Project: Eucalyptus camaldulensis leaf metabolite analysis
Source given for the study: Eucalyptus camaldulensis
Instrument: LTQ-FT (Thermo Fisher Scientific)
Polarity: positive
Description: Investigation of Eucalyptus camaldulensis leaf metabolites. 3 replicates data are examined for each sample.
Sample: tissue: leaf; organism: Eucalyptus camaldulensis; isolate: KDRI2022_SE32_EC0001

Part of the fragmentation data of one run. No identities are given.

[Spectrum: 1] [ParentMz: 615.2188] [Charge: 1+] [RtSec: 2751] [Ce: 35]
ProductMz,abundance
309.140,0.08
365.182,1.00

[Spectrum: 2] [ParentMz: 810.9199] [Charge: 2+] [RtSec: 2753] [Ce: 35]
ProductMz,abundance
666.122,0.21
680.136,0.90
722.629,0.24
736.376,1.00
736.995,0.73
787.906,0.15
788.533,0.13
793.599,0.10
994.432,0.07
1065.484,0.14
1164.536,0.28
1165.578,0.15
1221.563,0.11
1222.666,0.07

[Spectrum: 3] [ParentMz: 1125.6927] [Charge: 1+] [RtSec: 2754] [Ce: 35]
ProductMz,abundance
995.661,0.08
996.653,0.06
1038.690,0.04
1066.145,0.26
1066.749,1.00
1067.654,0.95
1096.619,0.04
1106.658,0.29
1107.662,0.26

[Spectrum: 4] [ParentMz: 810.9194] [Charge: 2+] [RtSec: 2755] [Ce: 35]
ProductMz,abundance
666.122,0.21
679.863,0.57
680.493,0.38
722.409,0.13
723.030,0.12
736.391,1.00
737.001,0.75
787.898,0.18
788.553,0.15
793.276,0.13
1065.502,0.13
1164.552,0.27
1165.579,0.15
1221.559,0.13

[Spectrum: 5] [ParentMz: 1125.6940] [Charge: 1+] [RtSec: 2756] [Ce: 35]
ProductMz,abundance
995.544,0.07
996.665,0.05
1066.633,1.00
1067.645,0.70
1106.660,0.23
1107.672,0.18

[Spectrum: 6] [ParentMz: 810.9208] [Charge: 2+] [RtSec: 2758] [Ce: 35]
ProductMz,abundance
666.139,0.24
680.073,0.85
722.636,0.25
727.725,0.07
736.373,1.00
736.997,0.71
788.122,0.30
793.179,0.13
801.618,0.07
1065.488,0.12
1164.542,0.29
1165.541,0.14
1221.571,0.13
1222.604,0.08

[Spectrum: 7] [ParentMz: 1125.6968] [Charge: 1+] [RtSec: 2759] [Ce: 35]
ProductMz,abundance
995.661,0.07
996.690,0.06
1066.072,0.16
1066.720,0.86
1067.661,1.00
1106.669,0.23
1107.671,0.28

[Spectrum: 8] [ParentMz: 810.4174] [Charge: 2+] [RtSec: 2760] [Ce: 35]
ProductMz,abundance
666.112,0.14
680.055,0.50
722.625,0.15
727.820,0.05
736.596,1.00
737.476,0.07
788.111,0.17
792.795,0.05
793.640,0.07
994.482,0.04
1065.441,0.07
1164.523,0.16
1165.568,0.10
1221.511,0.07

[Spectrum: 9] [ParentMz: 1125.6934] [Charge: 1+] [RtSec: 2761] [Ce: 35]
ProductMz,abundance
995.700,0.06
996.699,0.07
1066.590,0.83
1067.627,1.00
1106.675,0.19
1107.686,0.26

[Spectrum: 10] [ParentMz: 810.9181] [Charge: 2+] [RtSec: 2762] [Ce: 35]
ProductMz,abundance
666.093,0.20
680.029,0.82
722.659,0.21
736.389,1.00
737.003,0.70
788.118,0.29
793.187,0.14
801.663,0.06
994.458,0.06
1065.443,0.11
1164.580,0.29
1165.589,0.15
1221.594,0.11
1222.613,0.06

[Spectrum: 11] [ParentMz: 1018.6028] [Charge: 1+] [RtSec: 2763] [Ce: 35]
ProductMz,abundance
415.385,0.36
419.422,0.21
607.610,0.28
623.651,0.22
678.137,0.29
711.490,0.86
763.344,1.00
892.040,0.25
920.550,0.47
934.776,0.25
958.414,0.26
960.001,0.36
990.801,0.45
1000.618,0.53

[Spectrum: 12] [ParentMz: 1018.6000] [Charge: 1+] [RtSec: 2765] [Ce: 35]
ProductMz,abundance
603.426,0.22
696.886,0.27
711.231,0.96
762.201,0.31
819.800,0.30
856.608,0.23
857.566,0.25
890.453,0.29
906.460,0.23
972.205,0.44
974.751,0.36
990.062,0.25
999.420,0.27
1000.685,1.00

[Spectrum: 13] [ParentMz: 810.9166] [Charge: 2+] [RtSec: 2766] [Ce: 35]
ProductMz,abundance
666.099,0.22
679.877,0.52
680.507,0.36
722.604,0.26
727.695,0.08
736.376,1.00
736.995,0.73
788.115,0.30
793.251,0.13
1065.495,0.14
1164.525,0.30
1165.585,0.16
1221.562,0.11
1222.588,0.08

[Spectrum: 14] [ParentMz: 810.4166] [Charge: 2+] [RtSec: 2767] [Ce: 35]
ProductMz,abundance
665.821,0.11
666.466,0.14
679.794,0.48
680.491,0.43
722.391,0.13
723.043,0.12
736.372,1.00
736.982,0.69
788.118,0.33
793.168,0.12
1065.507,0.12
1164.515,0.26
1165.571,0.12
1221.555,0.10

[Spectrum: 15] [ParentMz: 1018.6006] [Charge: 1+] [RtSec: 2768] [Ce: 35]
ProductMz,abundance
337.411,0.30
627.371,0.49
728.585,0.38
741.379,0.32
772.462,0.62
779.589,0.56
792.779,0.30
856.391,0.44
876.484,0.26
901.793,0.30
933.072,0.31
958.167,0.34
958.878,0.54
1000.410,1.00

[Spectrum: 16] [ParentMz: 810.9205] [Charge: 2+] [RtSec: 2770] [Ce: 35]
ProductMz,abundance
666.053,0.24
680.043,0.80
680.944,0.09
722.617,0.24
736.381,1.00
737.013,0.78
787.879,0.20
788.511,0.14
793.472,0.09
1065.472,0.12
1164.555,0.26
1165.543,0.16
1221.529,0.14
1222.617,0.08

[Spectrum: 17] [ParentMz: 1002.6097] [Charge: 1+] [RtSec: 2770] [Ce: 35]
ProductMz,abundance
354.352,0.11
533.523,0.19
549.245,0.24
604.340,0.09
695.536,0.49
699.291,0.11
710.838,0.09
711.492,1.00
746.382,0.09
751.787,0.13
886.400,0.11
956.317,0.13
958.647,0.17
984.356,0.25

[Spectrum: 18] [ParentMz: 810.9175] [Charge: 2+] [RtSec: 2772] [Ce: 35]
ProductMz,abundance
666.074,0.22
679.870,0.49
680.482,0.35
722.614,0.22
727.775,0.09
736.386,1.00
736.994,0.71
788.114,0.29
793.163,0.13
1065.472,0.12
1164.514,0.28
1165.579,0.14
1221.550,0.11
1222.608,0.07

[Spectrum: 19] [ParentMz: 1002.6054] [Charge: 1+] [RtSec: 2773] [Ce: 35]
ProductMz,abundance
612.436,0.20
685.311,0.15
695.310,0.74
711.425,1.00
739.850,0.15
747.443,0.15
751.661,0.35
752.375,0.29
840.308,0.19
841.295,0.14
940.728,0.17
958.756,0.16
966.391,0.22
984.532,0.55

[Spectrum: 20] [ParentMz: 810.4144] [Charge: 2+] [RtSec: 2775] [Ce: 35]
ProductMz,abundance
666.078,0.24
680.102,0.85
722.693,0.26
728.079,0.06
736.367,1.00
737.005,0.75
788.103,0.29
793.300,0.13
994.470,0.07
1065.476,0.12
1164.537,0.28
1165.539,0.17
1221.565,0.13
1222.605,0.08

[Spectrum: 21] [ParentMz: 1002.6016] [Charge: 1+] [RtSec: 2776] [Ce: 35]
ProductMz,abundance
533.090,0.19
623.626,0.12
693.662,0.15
695.431,1.00
697.503,0.18
711.351,0.61
752.089,0.29
819.960,0.15
832.396,0.38
840.284,0.18
847.698,0.13
850.013,0.13
958.528,0.17
984.484,0.30

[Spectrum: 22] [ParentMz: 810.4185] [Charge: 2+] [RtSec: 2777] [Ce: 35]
ProductMz,abundance
666.125,0.16
680.069,0.54
722.650,0.14
727.752,0.05
736.621,1.00
737.556,0.09
787.867,0.09
788.553,0.12
793.165,0.08
801.672,0.05
1065.504,0.07
1164.546,0.19
1165.568,0.10
1221.551,0.07

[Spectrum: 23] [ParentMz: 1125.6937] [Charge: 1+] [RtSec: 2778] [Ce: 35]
ProductMz,abundance
995.626,0.07
996.572,0.07
1065.752,0.08
1066.667,0.95
1067.641,1.00
1106.711,0.24
1107.725,0.27

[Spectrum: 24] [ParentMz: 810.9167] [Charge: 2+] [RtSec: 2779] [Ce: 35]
ProductMz,abundance
665.949,0.09
666.571,0.06
680.143,0.56
722.449,0.09
723.065,0.06
736.588,1.00
737.485,0.05
788.130,0.18
793.206,0.09
1065.484,0.08
1164.520,0.18
1165.557,0.09
1221.574,0.07
1222.635,0.04

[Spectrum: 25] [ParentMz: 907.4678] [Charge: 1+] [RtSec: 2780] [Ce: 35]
ProductMz,abundance
467.219,0.11
519.357,0.05
629.254,1.00
681.362,0.58
745.406,0.14

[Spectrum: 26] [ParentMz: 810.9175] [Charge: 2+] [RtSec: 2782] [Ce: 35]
ProductMz,abundance
666.116,0.15
679.785,0.30
680.498,0.27
722.372,0.09
723.063,0.07
736.586,1.00
737.441,0.09
788.131,0.19
793.242,0.07
994.443,0.04
1065.470,0.07
1164.509,0.17
1165.572,0.09
1221.531,0.07

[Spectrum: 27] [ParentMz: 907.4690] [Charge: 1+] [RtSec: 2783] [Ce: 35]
ProductMz,abundance
467.209,0.12
519.338,0.05
629.258,1.00
681.375,0.59
745.407,0.15

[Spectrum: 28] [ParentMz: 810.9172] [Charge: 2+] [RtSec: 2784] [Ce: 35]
ProductMz,abundance
666.086,0.14
679.815,0.28
680.467,0.26
722.594,0.14
736.580,1.00
737.435,0.08
788.146,0.18
793.305,0.07
994.459,0.04
1065.458,0.07
1164.549,0.17
1165.580,0.08
1221.574,0.07

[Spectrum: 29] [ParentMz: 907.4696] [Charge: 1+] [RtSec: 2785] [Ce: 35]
ProductMz,abundance
467.213,0.11
519.402,0.05
629.232,1.00
681.391,0.57
745.430,0.14

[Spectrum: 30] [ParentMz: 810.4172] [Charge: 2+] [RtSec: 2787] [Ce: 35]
ProductMz,abundance
666.067,0.13
680.069,0.47
680.923,0.04
722.596,0.12
728.037,0.05
736.558,1.00
737.472,0.09
788.122,0.17
793.196,0.08
1065.501,0.08
1066.530,0.04
1164.528,0.16
1165.573,0.09
1221.578,0.07
